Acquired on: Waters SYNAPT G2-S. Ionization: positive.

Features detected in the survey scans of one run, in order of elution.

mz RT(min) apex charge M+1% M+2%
318.164 6.40 2.8e3 2 32 -
608.383 6.40 2.1e3 1 35 -
629.313 6.40 1.8e3 1 40 14
591.359 6.40 1.2e3 1 41 -
271.151 6.40 6.7e2 - - -
326.149 6.40 6.5e2 - - -
315.156 6.40 5.4e2 - - -
636.415 6.40 4.1e2 - - -
190.945 6.40 2.5e2 - - -
348.238 6.42 6.5e2 - - -
125.002 6.42 1.9e2 - - -
165.986 6.42 1.8e2 - - -
754.874 6.44 4.9e2 - - -
627.317 6.44 4.5e2 - - -
117.959 6.44 3.3e2 - - -
222.112 6.44 3.1e2 - - -
217.956 6.44 2.4e2 - - -
293.110 6.44 1.6e2 - - -
176.971 6.44 1.3e2 - - -
495.277 6.45 2.3e3 1 23 -
612.087 6.45 2.2e3 - - -
615.282 6.45 2.1e3 - - -
615.081 6.45 1.7e3 1 29 -
768.599 6.45 1.5e3 2 65 -
611.886 6.45 1.4e3 - - -
765.109 6.45 1.4e3 - - -
490.321 6.45 1.3e3 - - -
768.851 6.45 1.3e3 - - -
612.490 6.45 1.2e3 - - -
1006.826 6.45 1.0e3 3 95 -
750.867 6.45 9.8e2 2 84 -
764.858 6.45 9.3e2 2 60 -
370.188 6.45 9.2e2 2 29 -
764.607 6.45 8.3e2 - - -
609.293 6.45 7.4e2 - - -
609.089 6.45 7.3e2 - - -
511.251 6.45 7.0e2 - - -
614.880 6.45 6.9e2 - - -
761.113 6.45 6.8e2 2 66 -
612.688 6.45 6.5e2 - - -
717.386 6.45 6.2e2 1 63 -
760.867 6.45 5.8e2 - - -
769.350 6.45 5.8e2 - - -
622.871 6.45 5.6e2 - - -
768.349 6.45 5.1e2 - - -
615.882 6.45 5.0e2 - - -
473.295 6.45 4.1e2 - - -
158.190 6.45 3.6e2 - - -
733.361 6.45 3.1e2 - - -
712.432 6.45 2.8e2 - - -
133.065 6.45 2.7e2 - - -
107.951 6.45 2.4e2 - - -
623.073 6.45 2.2e2 - - -
225.912 6.45 2.0e2 - - -
235.169 6.45 1.9e2 - - -
251.125 6.45 1.9e2 - - -
209.115 6.45 1.8e2 - - -
415.254 6.45 1.7e2 - - -
221.076 6.45 1.4e2 - - -
220.934 6.45 1.3e2 - - -
612.287 6.47 1.9e3 - - -
615.482 6.47 1.4e3 - - -
750.618 6.47 8.6e2 2 114 -
227.125 6.47 7.3e2 - - -
933.468 6.47 6.1e2 3 100 -
608.892 6.47 5.7e2 - - -
509.256 6.47 5.6e2 - - -
609.491 6.47 5.1e2 - - -
608.687 6.47 3.4e2 - - -
350.192 6.47 3.0e2 - - -
722.362 6.47 2.8e2 - - -
715.181 6.47 2.7e2 - - -
335.135 6.47 2.6e2 - - -
171.993 6.47 2.4e2 - - -
289.138 6.47 2.1e2 - - -
340.177 6.50 3.2e3 2 36 -
652.410 6.50 1.9e3 1 31 -
673.340 6.50 1.9e3 - - -
291.111 6.50 1.9e3 1 14 -
213.167 6.50 1.5e3 - - -
329.187 6.50 9.4e2 - - -
348.163 6.50 9.0e2 - - -
635.383 6.50 8.9e2 - - -
704.856 6.50 7.7e2 - - -
337.171 6.50 7.3e2 - - -
318.195 6.50 4.9e2 - - -
680.440 6.50 4.4e2 - - -
282.040 6.50 3.7e2 - - -
143.997 6.50 2.3e2 - - -
187.925 6.50 1.7e2 - - -
245.114 6.52 7.5e2 - - -
271.115 6.52 7.4e2 - - -
704.607 6.52 6.5e2 2 101 -
167.917 6.52 4.6e2 - - -
389.723 6.52 3.5e2 - - -
671.343 6.52 3.1e2 - - -
382.190 6.52 2.7e2 - - -
275.889 6.52 2.0e2 - - -
142.963 6.52 1.7e2 - - -
223.908 6.52 1.6e2 - - -
392.200 6.53 1.3e3 2 40 -
761.412 6.53 5.3e2 - - -
400.186 6.53 3.4e2 - - -
347.167 6.53 3.3e2 - - -
243.121 6.53 3.1e2 - - -
189.962 6.53 2.9e2 - - -
756.460 6.53 2.7e2 - - -
188.987 6.53 2.1e2 - - -
212.166 6.53 2.0e2 - - -
1000.489 6.55 6.4e2 3 118 -
372.204 6.55 4.8e2 - - -
764.346 6.55 4.5e2 - - -
777.386 6.55 3.5e2 - - -
348.722 6.55 3.0e2 - - -
391.181 6.55 2.8e2 - - -
129.953 6.55 2.4e2 - - -
367.141 6.55 1.6e2 - - -
539.303 6.57 2.7e3 1 31 -
351.199 6.57 1.9e3 2 31 -
717.366 6.57 1.8e3 1 43 -
534.347 6.57 1.7e3 1 35 -
370.177 6.57 1.7e3 - - -
696.434 6.57 1.7e3 1 31 -
359.184 6.57 1.3e3 - - -
340.208 6.57 1.1e3 2 37 -
555.276 6.57 1.1e3 - - -
122.019 6.57 7.8e2 - - -
679.409 6.57 7.5e2 - - -
517.320 6.57 6.2e2 - - -
258.886 6.57 4.2e2 - - -
760.605 6.57 3.3e2 - - -
352.195 6.57 3.2e2 - - -
194.006 6.57 3.0e2 - - -
405.172 6.57 2.7e2 - - -
378.160 6.57 2.5e2 - - -
233.077 6.57 2.1e2 - - -
238.930 6.57 2.1e2 - - -
213.109 6.57 1.9e2 - - -
178.123 6.58 3.1e3 1 15 -
145.035 6.58 7.2e2 - - -
553.280 6.58 5.5e2 - - -
245.137 6.58 4.8e2 - - -
393.210 6.58 3.6e2 - - -
192.941 6.58 3.4e2 - - -
286.921 6.58 3.2e2 - - -
411.735 6.58 3.2e2 - - -
548.331 6.58 2.8e2 - - -
760.358 6.58 2.7e2 - - -
144.993 6.58 2.4e2 - - -
414.270 6.58 2.4e2 - - -
391.231 6.58 2.4e2 - - -
150.112 6.58 2.4e2 - - -
201.887 6.58 2.4e2 - - -
140.952 6.58 2.3e2 - - -
405.207 6.58 2.2e2 - - -
414.213 6.60 1.1e3 2 39 -
394.217 6.60 6.1e2 - - -
369.180 6.60 4.0e2 - - -
523.273 6.60 3.6e2 - - -
422.202 6.60 3.4e2 - - -
821.413 6.60 2.7e2 - - -
220.919 6.60 2.4e2 - - -
187.003 6.60 2.2e2 - - -
373.213 6.62 2.9e3 - - -
392.190 6.62 2.4e3 2 24 -
362.221 6.62 1.9e3 2 41 -
761.393 6.62 1.8e3 1 32 -
381.726 6.62 1.3e3 2 29 -
381.197 6.62 1.2e3 - - -
740.462 6.62 1.2e3 - - -
370.734 6.62 6.6e2 - - -
149.045 6.62 6.4e2 - - -
723.435 6.62 5.3e2 - - -
268.911 6.62 3.8e2 - - -
332.242 6.62 3.8e2 - - -
261.945 6.62 3.1e2 - - -
163.060 6.62 3.1e2 - - -
210.115 6.62 2.2e2 - - -
207.099 6.62 1.9e2 - - -
583.329 6.65 2.7e3 1 27 -
578.373 6.65 1.9e3 - - -
120.024 6.65 1.3e3 - - -
599.303 6.65 1.0e3 - - -
116.972 6.65 9.5e2 - - -
143.039 6.65 8.9e2 - - -
303.159 6.65 8.5e2 - - -
561.346 6.65 7.5e2 - - -
130.008 6.65 6.7e2 - - -
138.964 6.65 5.0e2 - - -
267.156 6.65 4.6e2 - - -
391.193 6.65 4.0e2 - - -
279.864 6.65 3.4e2 - - -
172.977 6.65 2.7e2 - - -
673.235 6.65 2.7e2 - - -
190.944 6.65 2.6e2 - - -
657.232 6.65 2.6e2 - - -
172.095 6.65 2.4e2 - - -
275.886 6.65 2.2e2 - - -
125.963 6.65 2.1e2 - - -
126.969 6.65 1.8e2 - - -
